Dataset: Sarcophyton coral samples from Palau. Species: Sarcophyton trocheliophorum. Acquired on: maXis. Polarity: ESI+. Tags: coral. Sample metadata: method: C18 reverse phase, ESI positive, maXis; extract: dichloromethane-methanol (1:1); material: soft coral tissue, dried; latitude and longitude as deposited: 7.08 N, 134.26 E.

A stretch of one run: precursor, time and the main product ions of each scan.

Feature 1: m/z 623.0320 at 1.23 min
623.032 | 100; 540.004 | 79; 477.985 | 31; 558.015 | 27; 455.982 | 17; 393.964 | 17; 475.989 | 16; 413.970 | 12; 415.966 | 10; 331.945 | 9; 541.009 | 7; 351.951 | 7; 289.931 | 5; 457.978 | 5; 478.985 | 4; 373.955 | 4; 269.924 | 4; 291.927 | 4; 329.947 | 4; 395.959 | 4

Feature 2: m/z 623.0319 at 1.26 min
623.032 | 100; 540.004 | 93; 477.986 | 33; 558.014 | 29; 475.990 | 20; 393.963 | 18; 455.983 | 17; 415.966 | 13; 413.971 | 12; 541.006 | 11; 331.944 | 10; 351.951 | 8; 457.980 | 6; 289.932 | 5; 353.947 | 4; 269.925 | 4; 373.958 | 4; 395.961 | 4; 478.987 | 4

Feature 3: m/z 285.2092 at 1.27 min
159.095 | 100; 145.078 | 91; 105.043 | 71; 133.077 | 70; 171.097 | 61; 107.059 | 61; 157.080 | 60; 131.062 | 57; 119.062 | 55; 161.075 | 55; 143.062 | 52; 267.196 | 48; 199.130 | 45; 211.132 | 44; 197.112 | 43; 93.042 | 42; 227.163 | 39; 95.057 | 39; 185.113 | 36; 147.095 | 35; 285.212 | 35; 121.077 | 34; 161.112 | 30; 169.081 | 29; 183.099 | 28; 81.041 | 27; 173.112 | 26; 175.092 | 26

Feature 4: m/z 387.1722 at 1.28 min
387.172 | 100; 359.181 | 66; 341.170 | 32; 385.150 | 15; 173.073 | 15; 342.177 | 14; 357.155 | 14; 385.192 | 11; 341.122 | 11; 327.215 | 11; 135.057 | 11; 145.075 | 11; 339.152 | 11; 187.014 | 10; 326.211 | 9; 161.031 | 9; 237.066 | 9; 369.178 | 9; 93.042 | 9; 105.043 | 8; 151.050 | 8; 325.207 | 8; 219.082 | 8; 215.125 | 8; 137.076 | 8; 167.083 | 8; 323.161 | 8; 298.143 | 8

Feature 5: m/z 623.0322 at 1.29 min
623.031 | 100; 540.004 | 86; 477.986 | 34; 558.014 | 28; 393.965 | 19; 475.990 | 18; 455.983 | 16; 415.966 | 12; 541.005 | 12; 413.972 | 11; 331.945 | 10; 351.951 | 8; 289.932 | 6; 457.978 | 5; 353.946 | 4; 329.948 | 4

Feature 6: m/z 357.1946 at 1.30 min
357.194 | 100; 355.215 | 62; 355.181 | 32; 183.098 | 12; 133.081 | 11; 285.136 | 9; 147.060 | 9; 173.114 | 9; 107.062 | 8; 145.080 | 8; 299.121 | 8; 316.218 | 8; 105.045 | 7; 187.127 | 7; 157.082 | 7; 220.925 | 7; 119.063 | 6; 91.024 | 6; 171.047 | 6; 182.093 | 6; 184.105 | 6; 171.094 | 6; 287.149 | 5; 141.000 | 5; 180.072 | 5; 90.949 | 5; 189.089 | 5; 141.047 | 5

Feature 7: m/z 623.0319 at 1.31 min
623.032 | 100; 540.003 | 89; 477.986 | 33; 558.014 | 27; 475.989 | 19; 455.983 | 18; 393.964 | 18; 413.971 | 11; 331.945 | 11; 415.967 | 11; 541.005 | 8; 351.951 | 7; 289.932 | 6; 457.977 | 5; 395.960 | 4; 373.956 | 4

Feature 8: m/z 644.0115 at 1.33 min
325.204 | 100; 327.219 | 38; 341.199 | 34; 339.184 | 28; 644.010 | 24; 326.208 | 23; 342.202 | 13; 291.142 | 10; 343.213 | 9; 602.015 | 8; 340.189 | 5; 343.178 | 5; 359.180 | 5; 385.161 | 4; 328.184 | 4; 328.222 | 4; 294.131 | 3; 292.153 | 3; 345.193 | 3; 384.933 | 3; 346.231 | 3; 357.197 | 3; 639.984 | 3; 323.034 | 2; 389.201 | 2

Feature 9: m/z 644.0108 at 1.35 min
325.203 | 100; 341.201 | 44; 327.221 | 26; 339.185 | 22; 644.012 | 21; 326.209 | 18; 602.021 | 10; 343.214 | 8; 342.209 | 7; 340.187 | 7; 343.174 | 6; 357.193 | 5; 291.145 | 4; 387.178 | 4; 323.185 | 3; 622.024 | 3; 328.220 | 3; 456.792 | 3; 603.009 | 3; 341.167 | 3; 377.148 | 3; 355.148 | 3; 80.916 | 2; 500.487 | 2; 325.158 | 2; 359.175 | 2

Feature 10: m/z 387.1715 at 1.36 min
387.173 | 100; 359.183 | 79; 325.203 | 49; 341.167 | 41; 355.141 | 29; 385.191 | 25; 361.193 | 20; 385.223 | 19; 371.178 | 17; 299.148 | 15; 342.178 | 14; 369.158 | 13; 141.002 | 13; 274.885 | 13; 93.040 | 12; 343.188 | 12; 327.217 | 12; 373.161 | 12; 227.046 | 11; 249.136 | 11; 98.949 | 11; 277.117 | 10; 217.028 | 10; 372.184 | 10; 207.047 | 10

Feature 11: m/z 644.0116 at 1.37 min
325.203 | 100; 341.198 | 41; 339.184 | 33; 327.220 | 32; 326.208 | 28; 644.008 | 22; 343.213 | 15; 343.181 | 10; 602.014 | 9; 340.185 | 8; 622.024 | 6; 329.195 | 5; 323.189 | 4; 344.217 | 4; 345.233 | 4; 357.192 | 4; 328.223 | 3; 342.199 | 3; 331.140 | 3; 387.169 | 3; 623.022 | 3

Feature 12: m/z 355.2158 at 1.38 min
355.217 | 100; 145.078 | 16; 159.097 | 11; 131.061 | 9; 227.166 | 8; 81.041 | 7; 339.185 | 6; 341.167 | 6; 198.122 | 6; 116.970 | 6; 133.078 | 6; 135.093 | 6; 185.116 | 6; 285.142 | 6; 157.080 | 5; 330.919 | 5; 165.045 | 5; 97.040 | 5; 148.990 | 5; 181.086 | 5; 196.884 | 5

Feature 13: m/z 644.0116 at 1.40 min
325.203 | 100; 327.221 | 47; 341.201 | 37; 644.009 | 33; 326.207 | 19; 339.183 | 19; 602.024 | 12; 343.212 | 12; 328.223 | 9; 340.189 | 8; 342.203 | 6; 343.178 | 6; 329.210 | 6; 323.187 | 4; 297.123 | 4; 344.191 | 3; 387.173 | 3; 291.148 | 3; 539.994 | 3; 355.181 | 3; 389.191 | 3; 357.193 | 3; 343.139 | 3; 303.151 | 3; 336.857 | 3; 378.663 | 3; 329.136 | 2

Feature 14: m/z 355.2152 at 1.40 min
355.215 | 100; 145.078 | 9; 339.175 | 9; 159.100 | 8; 95.055 | 7; 181.033 | 7; 183.100 | 7; 133.080 | 7; 157.078 | 7; 109.039 | 6; 186.902 | 6; 353.203 | 5; 181.083 | 5; 188.903 | 5; 131.060 | 5

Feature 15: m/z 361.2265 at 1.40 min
361.227 | 100; 359.171 | 15; 359.211 | 14; 131.062 | 10; 121.076 | 10; 93.043 | 7; 105.044 | 7; 117.046 | 6; 147.096 | 6; 157.078 | 6; 109.038 | 5; 145.078 | 5; 161.077 | 5; 109.075 | 5; 189.089 | 5; 179.086 | 5; 161.111 | 5; 119.061 | 4; 159.098 | 4; 133.079 | 4; 134.080 | 4; 135.056 | 4; 173.115 | 4; 217.108 | 4; 188.086 | 4; 183.099 | 4; 197.115 | 4; 199.132 | 4

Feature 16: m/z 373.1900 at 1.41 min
373.191 | 100; 371.174 | 38; 247.915 | 15; 289.129 | 7; 355.938 | 7; 355.183 | 6; 125.967 | 6; 163.054 | 6; 133.076 | 6; 270.952 | 6; 227.917 | 5; 147.058 | 5; 105.044 | 4; 291.931 | 4; 276.975 | 4; 186.905 | 4; 109.038 | 4; 120.952 | 4; 107.061 | 4; 135.058 | 4; 223.135 | 4; 341.171 | 4; 325.190 | 4

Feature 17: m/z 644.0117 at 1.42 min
325.203 | 100; 327.220 | 49; 341.198 | 43; 326.207 | 36; 339.182 | 32; 644.008 | 15; 602.017 | 14; 343.213 | 12; 328.220 | 12; 340.188 | 9; 343.179 | 5; 622.022 | 5; 358.203 | 5; 342.200 | 5; 315.147 | 4; 345.235 | 4; 291.152 | 4; 337.167 | 3; 357.199 | 3; 503.122 | 3; 582.004 | 3; 329.236 | 3; 387.174 | 3; 247.121 | 3; 603.027 | 3; 329.162 | 3; 475.059 | 3; 323.186 | 3

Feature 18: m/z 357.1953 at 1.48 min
357.195 | 100; 355.214 | 52; 355.177 | 21; 300.161 | 6; 177.070 | 5; 157.080 | 5; 117.042 | 5; 215.087 | 4; 189.085 | 4; 201.101 | 4; 135.057 | 4; 95.057 | 4; 253.067 | 4; 227.167 | 4; 119.060 | 4; 91.024 | 4; 163.096 | 4; 203.087 | 4; 296.930 | 4; 163.053 | 4; 213.112 | 3; 175.055 | 3; 131.058 | 3; 241.058 | 3

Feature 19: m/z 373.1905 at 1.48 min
373.190 | 100; 371.174 | 50; 247.916 | 8; 299.147 | 8; 145.081 | 7; 233.104 | 7; 131.062 | 6; 159.095 | 6; 280.083 | 6; 197.110 | 5; 359.185 | 5; 261.143 | 5; 211.128 | 5; 229.903 | 5; 335.932 | 5; 341.159 | 5; 357.193 | 4; 271.922 | 4; 343.187 | 4; 355.177 | 4; 311.185 | 4; 136.978 | 4

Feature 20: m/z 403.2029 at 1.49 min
403.202 | 100; 259.116 | 16; 189.068 | 5; 260.122 | 3; 341.194 | 3; 167.065 | 3; 357.133 | 3; 233.101 | 3; 316.153 | 3; 373.159 | 2; 171.060 | 2; 401.170 | 2; 295.159 | 2; 171.097 | 2; 273.132 | 2; 188.904 | 2; 313.170 | 2; 212.983 | 2; 225.114 | 2; 195.109 | 2; 285.176 | 2; 400.207 | 2; 180.074 | 2; 158.098 | 2; 165.106 | 2; 197.116 | 2; 216.999 | 2; 133.077 | 2

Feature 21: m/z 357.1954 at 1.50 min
357.194 | 100; 355.216 | 36; 355.180 | 17; 145.079 | 9; 131.063 | 6; 121.075 | 5; 157.079 | 5; 159.096 | 4; 316.218 | 4; 123.055 | 4; 300.157 | 4; 91.025 | 4; 119.058 | 4; 171.094 | 3; 210.122 | 3; 181.083 | 3; 133.077 | 3; 109.074 | 3; 197.116 | 3; 253.179 | 3; 341.196 | 3

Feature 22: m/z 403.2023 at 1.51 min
403.203 | 100; 259.117 | 26; 341.201 | 6; 273.132 | 5; 189.069 | 5; 239.163 | 4; 316.150 | 3; 105.045 | 3; 133.077 | 3; 359.178 | 3; 401.218 | 3; 357.144 | 3; 95.018 | 3; 401.194 | 2; 387.172 | 2; 145.080 | 2; 214.899 | 2; 235.112 | 2; 267.159 | 2; 385.153 | 2; 373.155 | 2; 260.123 | 2; 157.080 | 2; 188.905 | 2; 301.161 | 2; 195.103 | 2; 177.107 | 2; 357.204 | 2

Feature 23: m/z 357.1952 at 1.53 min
357.195 | 100; 355.212 | 29; 355.177 | 18; 133.079 | 8; 145.081 | 6; 159.097 | 5; 95.058 | 4; 81.041 | 4; 91.027 | 4; 105.043 | 4; 185.112 | 4; 119.059 | 4; 202.947 | 4; 166.059 | 3; 203.089 | 3; 131.061 | 3; 145.040 | 3; 93.040 | 3; 217.107 | 3; 253.181 | 3; 135.090 | 3

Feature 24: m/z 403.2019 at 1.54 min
403.202 | 100; 259.117 | 16; 385.164 | 11; 115.936 | 10; 271.080 | 10; 341.201 | 9; 357.183 | 8; 359.178 | 8; 145.079 | 8; 341.162 | 8; 345.163 | 7; 373.153 | 7; 222.124 | 7; 313.162 | 6; 400.226 | 6; 387.173 | 6; 119.060 | 6; 185.114 | 6; 375.219 | 6; 195.101 | 6; 357.158 | 5; 190.076 | 5; 207.102 | 5; 289.974 | 5; 401.189 | 5; 265.056 | 5; 212.896 | 5; 273.136 | 5

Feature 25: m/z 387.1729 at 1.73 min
387.173 | 100; 341.170 | 81; 359.174 | 66; 385.189 | 41; 385.227 | 26; 357.157 | 23; 371.177 | 22; 325.203 | 21; 95.057 | 21; 369.159 | 20; 326.207 | 19; 360.191 | 19; 121.078 | 19; 245.109 | 18; 343.145 | 18; 373.158 | 18; 358.158 | 18; 159.097 | 17; 342.174 | 16; 207.050 | 16; 214.901 | 16; 355.146 | 16; 137.073 | 15; 163.088 | 15; 329.201 | 15; 135.057 | 15; 231.120 | 15; 250.923 | 14

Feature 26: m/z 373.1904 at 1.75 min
373.191 | 100; 315.145 | 13; 371.175 | 13; 371.213 | 4; 355.180 | 3; 163.053 | 3; 247.922 | 2; 353.164 | 2; 183.096 | 2; 280.966 | 2; 133.079 | 2; 159.093 | 2; 343.177 | 2; 175.057 | 2; 93.042 | 2; 281.093 | 2; 275.110 | 2; 81.041 | 2; 135.019 | 2; 167.920 | 1; 311.935 | 1; 120.952 | 1; 357.198 | 1; 173.074 | 1; 212.898 | 1; 215.089 | 1; 196.904 | 1; 263.159 | 1

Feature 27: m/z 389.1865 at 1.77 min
389.186 | 100; 341.167 | 36; 387.180 | 21; 359.179 | 20; 257.106 | 11; 371.170 | 10; 285.172 | 8; 357.158 | 8; 84.931 | 8; 203.056 | 7; 268.065 | 7; 245.103 | 7; 377.185 | 7; 360.199 | 7; 185.112 | 7; 303.143 | 6; 361.190 | 6; 304.872 | 6; 227.159 | 6; 95.021 | 6; 169.033 | 6; 122.986 | 6; 217.072 | 6; 213.016 | 5; 159.008 | 5; 81.045 | 5; 286.914 | 5; 121.074 | 5

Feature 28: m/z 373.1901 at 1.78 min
373.192 | 100; 371.176 | 32; 315.145 | 15; 371.214 | 9; 143.062 | 7; 355.183 | 7; 173.074 | 6; 355.943 | 6; 159.057 | 6; 297.984 | 5; 187.091 | 5; 347.172 | 5; 247.916 | 4; 271.915 | 4; 138.987 | 4; 133.081 | 4; 142.053 | 4; 84.932 | 4; 307.983 | 4; 357.198 | 4; 244.808 | 4; 286.139 | 4; 175.056 | 4; 283.158 | 4; 327.186 | 4; 339.187 | 4; 171.098 | 4; 203.017 | 4

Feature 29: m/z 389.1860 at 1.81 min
389.187 | 100; 387.170 | 27; 341.169 | 25; 359.181 | 23; 371.174 | 13; 145.078 | 11; 295.119 | 9; 353.134 | 9; 219.053 | 7; 223.134 | 7; 329.162 | 7; 360.181 | 6; 149.073 | 6; 195.099 | 6; 373.191 | 6; 177.025 | 6; 299.116 | 6; 173.116 | 6; 175.096 | 6; 219.077 | 6; 331.150 | 6; 147.060 | 5; 333.153 | 5; 341.121 | 5; 98.959 | 5; 183.094 | 5; 191.082 | 5; 329.126 | 5

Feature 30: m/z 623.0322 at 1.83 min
623.031 | 100; 540.004 | 85; 477.985 | 32; 558.014 | 26; 393.964 | 22; 475.990 | 20; 455.983 | 17; 413.971 | 12; 415.966 | 12; 331.943 | 10; 541.007 | 9; 351.951 | 8; 457.979 | 6; 289.931 | 6; 353.948 | 5; 478.983 | 4; 269.924 | 4; 395.959 | 4; 125.967 | 4

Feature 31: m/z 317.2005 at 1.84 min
133.077 | 100; 105.044 | 93; 171.096 | 82; 107.059 | 82; 157.080 | 79; 175.092 | 73; 161.075 | 72; 159.096 | 69; 149.074 | 62; 131.062 | 59; 147.059 | 59; 143.064 | 55; 173.113 | 55; 119.059 | 55; 197.115 | 53; 147.095 | 50; 121.076 | 48; 93.042 | 47; 135.057 | 44; 173.077 | 44; 145.079 | 42; 169.080 | 38; 81.040 | 35; 199.094 | 35; 187.094 | 34; 195.098 | 34; 189.108 | 33; 177.073 | 32

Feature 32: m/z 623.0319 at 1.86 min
623.031 | 100; 540.004 | 76; 477.985 | 30; 558.015 | 26; 455.983 | 17; 475.990 | 16; 393.963 | 15; 413.971 | 11; 415.965 | 10; 331.945 | 10; 541.008 | 9; 351.951 | 6; 457.979 | 5; 289.929 | 4; 353.948 | 4; 291.927 | 4

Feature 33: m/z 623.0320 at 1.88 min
623.032 | 100; 540.003 | 88; 477.986 | 34; 558.015 | 28; 393.964 | 20; 475.990 | 19; 455.982 | 17; 415.967 | 13; 413.970 | 13; 331.944 | 11; 541.005 | 9; 289.931 | 7; 351.952 | 7; 269.923 | 6; 457.978 | 6; 353.947 | 5; 395.959 | 4; 125.967 | 4; 290.916 | 4

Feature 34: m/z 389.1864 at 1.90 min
177.069 | 100; 389.185 | 42; 207.082 | 33; 359.179 | 13; 341.170 | 10; 387.211 | 9; 387.173 | 8; 341.124 | 6; 343.180 | 5; 119.061 | 4; 173.113 | 3; 339.141 | 3; 98.949 | 3; 179.053 | 3; 107.061 | 3; 239.039 | 3; 328.219 | 3; 145.080 | 3; 307.109 | 3; 137.004 | 3; 329.173 | 3; 345.191 | 3; 171.097 | 2; 211.058 | 2; 178.075 | 2; 236.179 | 2; 371.176 | 2; 355.149 | 2

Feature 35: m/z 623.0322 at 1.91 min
623.032 | 100; 540.004 | 97; 477.985 | 36; 558.017 | 32; 475.989 | 22; 393.964 | 21; 455.983 | 19; 415.968 | 13; 413.970 | 13; 541.008 | 10; 331.945 | 10; 351.953 | 8; 289.930 | 7; 457.980 | 6; 353.947 | 5; 269.923 | 5; 291.927 | 5; 290.916 | 4; 333.938 | 4; 395.963 | 4; 287.936 | 4

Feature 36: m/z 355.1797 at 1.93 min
355.179 | 100; 107.056 | 13; 353.200 | 12; 258.864 | 11; 316.220 | 11; 171.015 | 10; 167.017 | 10; 353.162 | 10; 163.092 | 10

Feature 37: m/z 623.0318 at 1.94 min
623.032 | 100; 540.004 | 84; 477.986 | 30; 558.015 | 26; 475.989 | 18; 393.964 | 17; 455.983 | 15; 415.966 | 12; 413.969 | 11; 331.945 | 10; 541.008 | 8; 351.952 | 7; 457.979 | 6; 289.931 | 5; 353.947 | 4

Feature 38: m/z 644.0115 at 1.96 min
325.202 | 100; 341.198 | 39; 327.221 | 39; 339.184 | 28; 644.013 | 19; 326.207 | 19; 342.199 | 15; 343.214 | 13; 602.026 | 11; 340.184 | 7; 328.221 | 7; 343.175 | 5; 355.179 | 5; 311.186 | 4; 517.996 | 3; 158.941 | 3; 387.173 | 3; 562.001 | 3; 345.163 | 3; 344.223 | 3; 463.138 | 3; 224.064 | 2; 365.225 | 2; 323.183 | 2; 309.158 | 2; 415.033 | 2; 268.910 | 2; 345.196 | 2

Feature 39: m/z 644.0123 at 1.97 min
325.204 | 100; 327.220 | 48; 341.199 | 32; 339.184 | 30; 326.208 | 25; 328.222 | 14; 644.007 | 13; 343.213 | 10; 602.021 | 9; 340.190 | 8; 342.196 | 7; 343.184 | 6; 323.187 | 6; 341.162 | 4; 311.196 | 4; 299.108 | 4; 329.238 | 3; 603.025 | 3; 344.215 | 3; 291.107 | 3; 539.999 | 3; 487.129 | 3

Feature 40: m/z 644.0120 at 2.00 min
325.203 | 100; 341.198 | 41; 327.221 | 26; 644.013 | 24; 339.183 | 23; 326.205 | 19; 342.202 | 10; 343.210 | 8; 328.226 | 7; 357.195 | 6; 340.185 | 5; 357.164 | 4; 345.235 | 3; 373.191 | 3; 311.193 | 3; 355.183 | 3; 362.898 | 3; 603.018 | 3; 387.186 | 3; 266.948 | 3; 345.189 | 3; 291.145 | 3; 333.173 | 3; 373.164 | 3; 572.592 | 3

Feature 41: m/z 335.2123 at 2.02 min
133.078 | 100; 223.132 | 85; 145.078 | 83; 119.060 | 79; 159.096 | 76; 173.112 | 76; 171.096 | 74; 281.177 | 72; 93.042 | 70; 299.188 | 70; 157.080 | 59; 241.144 | 55; 175.092 | 55; 123.056 | 54; 211.131 | 53; 169.081 | 52; 161.076 | 51; 147.058 | 49; 197.115 | 49; 109.038 | 47; 105.044 | 47; 149.074 | 46; 189.107 | 44; 143.062 | 44; 131.062 | 41; 107.060 | 41; 135.057 | 40; 161.113 | 40

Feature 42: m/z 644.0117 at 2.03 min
325.204 | 100; 327.218 | 43; 341.199 | 41; 339.185 | 27; 326.206 | 17; 342.199 | 11; 328.222 | 11; 343.213 | 10; 644.011 | 10; 602.017 | 8; 343.179 | 7; 391.174 | 6; 357.190 | 6; 329.231 | 4; 340.184 | 3; 373.194 | 3; 640.988 | 3; 313.201 | 3; 311.183 | 3; 313.164 | 3; 475.147 | 3; 345.182 | 3; 330.211 | 2

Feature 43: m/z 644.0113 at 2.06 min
325.203 | 100; 327.218 | 33; 339.184 | 31; 341.198 | 30; 644.015 | 24; 326.206 | 22; 343.211 | 15; 328.223 | 9; 342.201 | 9; 622.033 | 6; 340.184 | 6; 602.019 | 6; 323.193 | 4; 357.200 | 4; 358.195 | 4; 419.171 | 4; 344.225 | 3; 405.961 | 3; 339.148 | 3; 327.173 | 3; 494.073 | 3; 312.189 | 3

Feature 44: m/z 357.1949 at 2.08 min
357.195 | 100; 355.215 | 40; 355.180 | 23; 159.096 | 8; 299.186 | 5; 161.074 | 5; 167.065 | 4; 199.133 | 4; 215.127 | 4; 171.092 | 4; 164.094 | 3; 339.190 | 3; 197.111 | 3; 216.094 | 3; 206.086 | 3; 91.027 | 3; 316.211 | 3; 121.073 | 3; 117.044 | 3; 258.885 | 3

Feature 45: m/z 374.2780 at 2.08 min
85.000 | 100; 177.073 | 45; 297.195 | 41; 133.077 | 29; 166.066 | 24; 247.925 | 23; 315.146 | 22; 191.085 | 21; 163.056 | 20; 147.095 | 19; 144.080 | 19; 177.144 | 18; 161.074 | 17; 195.156 | 16; 121.077 | 15; 159.094 | 15; 151.091 | 14; 357.198 | 14; 372.239 | 14; 105.043 | 13; 143.063 | 13; 93.041 | 12; 167.067 | 12; 145.079 | 12; 175.057 | 12; 175.090 | 12; 297.977 | 12; 107.057 | 11

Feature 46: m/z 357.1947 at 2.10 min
357.196 | 100; 355.214 | 49; 355.181 | 26; 147.094 | 9; 105.044 | 8; 119.059 | 8; 159.096 | 7; 155.062 | 5; 91.024 | 5; 169.079 | 5; 149.074 | 5; 171.096 | 5; 133.078 | 5; 187.099 | 5; 215.131 | 5; 207.099 | 4; 341.194 | 4; 223.133 | 4; 201.106 | 4; 210.920 | 4; 122.082 | 4; 301.063 | 4; 93.036 | 4; 145.080 | 4; 157.078 | 3

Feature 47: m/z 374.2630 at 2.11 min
374.261 | 100; 177.071 | 42; 315.146 | 26; 85.000 | 24; 177.143 | 17; 121.076 | 14; 147.058 | 13; 151.056 | 11; 157.078 | 11; 166.065 | 11; 149.073 | 11; 297.191 | 10; 357.200 | 10; 171.093 | 9; 183.099 | 9; 197.118 | 9; 195.099 | 9; 211.094 | 8; 155.064 | 8; 143.063 | 8; 145.077 | 8; 247.917 | 8; 119.059 | 8; 317.143 | 8; 159.098 | 7; 175.095 | 7; 123.057 | 7; 135.057 | 7

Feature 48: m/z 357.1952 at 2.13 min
357.192 | 100; 355.215 | 80; 355.179 | 35; 131.059 | 16; 341.165 | 10; 316.224 | 10; 157.081 | 9; 145.085 | 9; 187.092 | 9; 133.044 | 8; 169.081 | 8; 105.045 | 8; 141.001 | 7; 95.059 | 7; 211.050 | 7; 211.132 | 7; 298.897 | 7; 143.064 | 6; 93.043 | 6; 185.113 | 6; 183.095 | 5; 325.099 | 5

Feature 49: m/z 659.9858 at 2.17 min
325.205 | 100; 357.193 | 66; 341.200 | 61; 343.216 | 44; 327.219 | 42; 355.217 | 30; 355.180 | 30; 339.187 | 28; 326.205 | 28; 359.210 | 21; 358.200 | 18; 356.178 | 13; 361.227 | 12; 343.179 | 11; 340.184 | 10; 344.221 | 9; 342.202 | 8; 357.158 | 8; 329.209 | 8; 359.179 | 7; 356.218 | 6; 328.220 | 6; 602.028 | 6; 346.235 | 5; 325.159 | 5; 347.174 | 5; 281.177 | 5; 345.230 | 5

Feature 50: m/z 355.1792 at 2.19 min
355.179 | 100; 105.043 | 18; 119.060 | 15; 157.081 | 14; 107.058 | 14; 339.177 | 12; 201.072 | 11; 147.095 | 11; 95.058 | 10; 93.043 | 9; 199.006 | 9; 125.036 | 9; 159.097 | 9; 133.079 | 8; 179.018 | 8; 187.007 | 8; 162.897 | 7; 243.117 | 7; 353.169 | 7

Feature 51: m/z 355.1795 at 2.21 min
355.178 | 100; 161.075 | 22; 177.072 | 21; 133.079 | 18; 175.014 | 14; 105.045 | 13; 184.102 | 13; 130.978 | 13; 171.094 | 13; 145.080 | 12; 312.120 | 12; 213.039 | 12; 201.077 | 11; 215.041 | 11; 341.162 | 11; 107.060 | 10; 150.986 | 10; 197.080 | 10; 119.061 | 10; 157.080 | 9; 173.077 | 9; 337.163 | 9; 353.111 | 9; 207.014 | 9; 144.975 | 9; 288.926 | 9
